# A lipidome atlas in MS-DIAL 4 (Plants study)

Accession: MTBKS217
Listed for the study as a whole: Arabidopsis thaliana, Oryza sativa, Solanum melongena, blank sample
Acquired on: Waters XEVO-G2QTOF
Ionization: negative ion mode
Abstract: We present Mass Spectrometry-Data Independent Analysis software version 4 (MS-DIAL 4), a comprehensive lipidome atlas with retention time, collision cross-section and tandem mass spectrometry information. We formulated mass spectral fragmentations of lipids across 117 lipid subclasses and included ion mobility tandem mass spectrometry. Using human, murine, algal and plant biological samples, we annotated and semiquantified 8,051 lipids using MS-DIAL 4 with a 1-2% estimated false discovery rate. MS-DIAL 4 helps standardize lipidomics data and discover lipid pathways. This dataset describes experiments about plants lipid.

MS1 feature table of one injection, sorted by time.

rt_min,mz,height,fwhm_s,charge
8.11,669.452,7.8e2,13,1
8.17,180.841,1.0e3,8,-
8.17,695.469,9.3e2,4,-
8.17,159.976,7.3e2,6,-
8.19,693.447,7.9e2,3,-
8.22,176.844,1.3e3,11,-
8.25,180.840,1.1e3,7,-
8.25,669.457,7.8e2,2,-
8.32,671.465,1.1e3,8,-
8.33,669.452,9.1e2,24,-
8.35,937.530,7.5e2,2,-
8.41,780.746,9.2e2,4,1
8.52,695.469,1.3e3,10,-
8.54,159.975,8.7e2,2,-
8.55,180.840,1.3e3,18,-
8.62,671.467,1.2e3,16,-
8.67,695.462,9.4e2,1,-
8.67,693.453,7.4e2,21,-
8.71,695.468,1.1e3,6,-
8.75,180.842,1.3e3,1,-
8.78,671.462,7.9e2,2,-
8.84,176.843,1.6e3,81,-
8.89,671.466,1.1e3,19,-
8.90,695.462,1.1e3,13,-
8.92,669.450,8.6e2,15,-
9.02,695.462,1.3e3,4,-
9.16,180.839,1.1e3,26,-
9.16,671.465,1.3e3,10,-
9.16,178.842,2.6e3,101,-
9.20,159.976,8.0e2,6,-
9.24,695.460,1.0e3,6,-
9.28,180.840,1.3e3,20,-
9.30,693.442,7.2e2,2,-
9.35,158.975,3.1e3,204,-
9.45,671.466,9.3e2,10,-
9.48,671.464,8.2e2,7,-
9.62,695.468,1.2e3,3,-
9.75,671.466,1.0e3,7,-
9.76,109.040,1.9e3,63,-
9.80,180.840,1.2e3,18,-
